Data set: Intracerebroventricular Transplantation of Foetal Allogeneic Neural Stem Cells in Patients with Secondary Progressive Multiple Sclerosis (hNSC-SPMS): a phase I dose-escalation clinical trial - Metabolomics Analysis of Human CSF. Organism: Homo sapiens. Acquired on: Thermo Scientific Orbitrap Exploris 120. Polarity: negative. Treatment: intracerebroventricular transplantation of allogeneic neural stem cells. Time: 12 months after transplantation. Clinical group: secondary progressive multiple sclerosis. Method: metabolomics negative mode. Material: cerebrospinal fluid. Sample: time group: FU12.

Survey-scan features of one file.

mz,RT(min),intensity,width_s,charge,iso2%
158.9598,0.58,9.6e4,2,-,-
558.9157,0.58,9.0e4,2,1,-
291.9447,0.58,7.6e4,2,-,-
442.8743,0.58,2.9e5,2,-,-
406.9923,0.58,2.7e5,2,1,-
310.9532,0.58,1.9e5,2,-,-
405.0287,0.58,1.5e5,3,-,-
424.9017,0.58,8.1e4,3,-,-
460.9485,0.58,7.1e4,2,-,-
464.8560,0.58,6.7e4,2,-,-
98.9559,0.59,6.4e5,4,-,-
248.9785,0.59,3.3e5,3,1,31
174.0124,0.59,3.0e5,2,-,-
196.9232,0.59,2.5e5,3,-,-
420.9937,0.59,1.6e5,3,-,-
97.9595,0.59,1.3e5,4,-,-
236.9382,0.59,8.3e4,2,-,-
518.9612,0.59,7.2e4,3,-,-
136.8917,0.59,1.3e6,3,-,-
254.9816,0.59,7.0e5,4,-,-
135.8948,0.59,5.2e5,3,-,-
116.9286,0.59,3.3e5,3,-,-
132.9002,0.59,2.5e5,3,-,-
189.8542,0.59,1.7e5,2,-,-
98.9644,0.59,1.3e5,4,-,-
192.9583,0.59,1.2e5,1,-,-
299.0934,0.59,1.2e5,3,-,-
287.8218,0.59,1.0e5,1,-,-
304.8982,0.59,1.0e5,1,-,-
304.0868,0.59,8.8e4,5,-,-
348.8146,0.59,7.8e4,3,-,-
237.0074,0.60,6.3e5,4,-,-
286.9088,0.60,5.5e5,3,-,-
188.8564,0.60,4.9e5,2,-,-
264.9433,0.60,4.3e5,3,-,-
260.0776,0.60,3.3e5,5,-,-
210.0286,0.60,1.8e5,4,-,-
88.9879,0.60,1.7e5,1,-,-
217.0161,0.60,1.6e5,3,-,-
242.0670,0.60,1.2e5,6,-,-
228.8424,0.60,1.1e5,2,-,-
161.0456,0.60,6.9e5,5,-,-
206.8605,0.60,3.3e5,3,-,-
154.9987,0.60,2.5e5,3,-,-
158.9391,0.60,1.8e5,1,-,-
168.9141,0.60,1.4e5,2,-,-
192.8489,0.60,1.3e5,1,-,-
302.0994,0.60,1.3e5,3,-,-
330.8419,0.60,1.2e5,3,-,-
335.0427,0.60,1.1e5,1,-,-
168.8360,0.60,1.0e5,4,-,-
154.9062,0.60,9.7e4,4,-,-
205.0353,0.60,6.2e5,3,-,-
154.9188,0.60,5.5e5,3,-,-
174.0409,0.60,5.2e5,3,-,-
481.6596,0.60,3.7e5,5,-,-
133.0143,0.60,3.6e5,2,-,-
188.0565,0.60,3.0e5,3,-,-
264.9055,0.60,2.5e5,3,-,-
147.9589,0.60,2.1e5,2,-,-
293.0450,0.60,2.0e5,5,-,-
259.0224,0.60,1.9e5,4,-,-
170.8837,0.60,1.6e5,3,-,-
266.9404,0.60,1.6e5,3,-,-
156.9159,0.60,1.4e5,3,-,-
599.1941,0.60,1.3e5,6,-,-
220.9534,0.60,1.2e5,1,-,-
294.7085,0.60,9.1e4,2,-,-
209.0127,0.60,8.1e4,2,-,-
118.0159,0.60,7.1e4,2,-,-
85.0294,0.61,9.6e5,2,-,-
146.8667,0.61,7.4e5,1,-,-
202.0722,0.61,6.0e5,3,-,-
178.9051,0.61,5.7e5,3,-,-
189.0041,0.61,3.4e5,2,-,-
88.9880,0.61,3.1e5,2,-,-
208.8574,0.61,2.9e5,3,-,-
145.0143,0.61,2.7e5,3,-,-
146.0459,0.61,2.6e5,3,-,-
94.9807,0.61,2.3e5,16,-,-
137.8918,0.61,2.2e5,2,-,-
128.0354,0.61,1.9e5,2,-,-
180.9023,0.61,1.6e5,3,-,-
182.8976,0.61,1.3e5,3,-,-
181.9000,0.61,1.2e5,2,-,-
220.9157,0.61,1.2e5,3,-,-
207.0145,0.61,1.1e5,3,-,-
292.7123,0.61,7.1e4,2,-,-
645.1303,0.61,4.5e5,3,1,-
573.1084,0.61,4.4e5,4,1,-
209.0302,0.61,3.8e5,3,-,-
558.1673,0.61,3.3e5,2,-,-
365.2463,0.61,3.2e5,4,-,-
179.9030,0.61,3.0e5,4,-,-
132.9368,0.61,3.0e5,3,-,-
285.9110,0.61,2.9e5,3,-,-
87.9726,0.61,2.4e5,2,-,-
355.0882,0.61,1.7e5,3,-,-
208.9859,0.61,1.4e5,2,-,-
290.0883,0.61,1.4e5,3,-,-
259.0130,0.61,1.3e5,3,-,-
201.0708,0.61,1.3e5,3,-,-
268.8510,0.61,1.3e5,2,-,-
296.7052,0.61,1.2e5,2,-,-
396.1147,0.61,1.2e5,4,-,-
132.0303,0.61,1.1e5,4,-,-
285.9156,0.61,1.0e5,3,-,-
266.9016,0.61,8.7e4,4,-,-
264.9520,0.61,8.4e4,2,-,-
283.9141,0.62,8.3e5,4,-,-
571.1115,0.62,5.6e5,4,-,-
499.0894,0.62,4.3e5,4,-,-
197.8080,0.62,3.1e5,3,-,-
226.9964,0.62,2.7e5,4,-,-
333.0595,0.62,2.4e5,3,-,-
170.8331,0.62,1.7e5,3,-,-
696.6639,0.62,1.6e5,2,-,-
289.1154,0.62,1.3e5,2,-,-
344.0755,0.62,1.2e5,2,-,-
482.1611,0.62,1.1e5,3,-,-
126.9050,0.62,1.1e5,2,-,-
367.2434,0.62,9.6e4,3,-,-
78.9591,0.62,8.4e4,5,-,-
147.0299,0.62,8.3e5,3,-,-
85.0294,0.62,8.1e5,2,-,-
96.9697,0.62,4.8e5,3,-,-
98.9668,0.62,2.2e5,2,-,-
89.9697,0.62,2.0e5,2,-,-
254.0783,0.62,2.0e5,2,-,-
180.9004,0.62,1.7e5,3,-,-
160.8420,0.62,1.5e5,2,-,-
337.0779,0.62,1.2e5,2,-,-
501.0867,0.62,1.1e5,3,-,-
225.0616,0.62,1.1e5,3,-,-
123.9493,0.62,1.0e5,2,-,-
177.0406,0.62,9.6e4,2,-,-
425.0710,0.62,9.4e4,3,-,-
640.9978,0.62,7.1e4,2,-,-
274.1045,0.63,1.0e6,3,1,-
267.0722,0.63,4.8e5,2,-,-
72.9431,0.63,2.7e5,3,-,-
241.0119,0.63,2.4e5,3,-,-
423.0740,0.63,2.0e5,3,-,-
355.9844,0.63,1.1e5,2,-,-
103.0037,0.63,1.0e5,4,-,-
604.9958,0.63,9.6e4,1,-,-
261.0287,0.63,9.5e4,2,-,-
275.1250,0.63,8.5e4,3,-,-
307.1146,0.63,7.5e4,2,-,-
179.0561,0.63,1.4e6,2,1,-
171.0065,0.63,7.1e5,2,-,-
193.0352,0.63,3.4e5,3,-,-
838.0066,0.63,3.4e5,2,-,-
231.0986,0.63,2.3e5,2,-,-
248.0235,0.63,2.2e5,3,-,-
230.0670,0.63,2.2e5,3,-,-
197.0222,0.63,2.1e5,4,-,-
499.6560,0.63,1.8e5,2,-,-
199.8050,0.63,1.7e5,3,-,-
695.9980,0.63,1.4e5,2,-,-
204.0335,0.63,1.4e5,2,-,-
245.1143,0.63,1.4e5,3,-,-
99.0088,0.63,1.4e5,3,-,-
185.0125,0.63,1.3e5,2,-,-
766.6697,0.63,1.2e5,2,-,-
326.0650,0.63,8.8e4,1,-,-
146.0347,0.63,8.6e4,2,-,-
393.2776,0.63,7.9e4,2,-,-
497.0928,0.64,8.8e5,4,1,-
142.9729,0.64,4.2e5,3,-,-
195.9760,0.64,3.6e5,2,-,-
296.0380,0.64,3.3e5,2,-,-
836.6742,0.64,2.6e5,1,-,-
695.3327,0.64,2.6e5,1,-,-
837.3404,0.64,2.5e5,2,-,-
694.6662,0.64,2.3e5,1,-,-
195.8109,0.64,2.2e5,3,-,-
838.6717,0.64,2.2e5,1,-,-
197.9733,0.64,2.0e5,2,-,-
647.1276,0.64,1.9e5,4,1,-
117.0194,0.64,1.9e5,4,-,-
730.0025,0.64,1.7e5,1,-,-
498.9905,0.64,1.5e5,2,-,-
500.0900,0.64,1.4e5,3,-,-
517.9895,0.64,1.4e5,2,-,-
329.4826,0.64,1.3e5,2,-,-
236.0677,0.64,1.1e5,3,-,-
82.9719,0.64,1.0e5,2,-,-
872.0105,0.64,9.5e4,2,-,-
167.8344,0.64,1.4e6,4,-,-
105.0194,0.64,1.1e6,3,-,-
70.9461,0.64,4.5e5,2,-,-
140.9759,0.64,4.0e5,3,-,-
170.8295,0.64,3.4e5,3,-,-
193.9790,0.64,2.3e5,3,-,-
170.8335,0.64,2.0e5,1,-,-
154.9337,0.65,1.0e6,1,-,-
204.8254,0.65,1.0e6,1,-,-
248.9658,0.65,4.1e5,1,-,-
168.9142,0.65,2.4e5,1,-,-
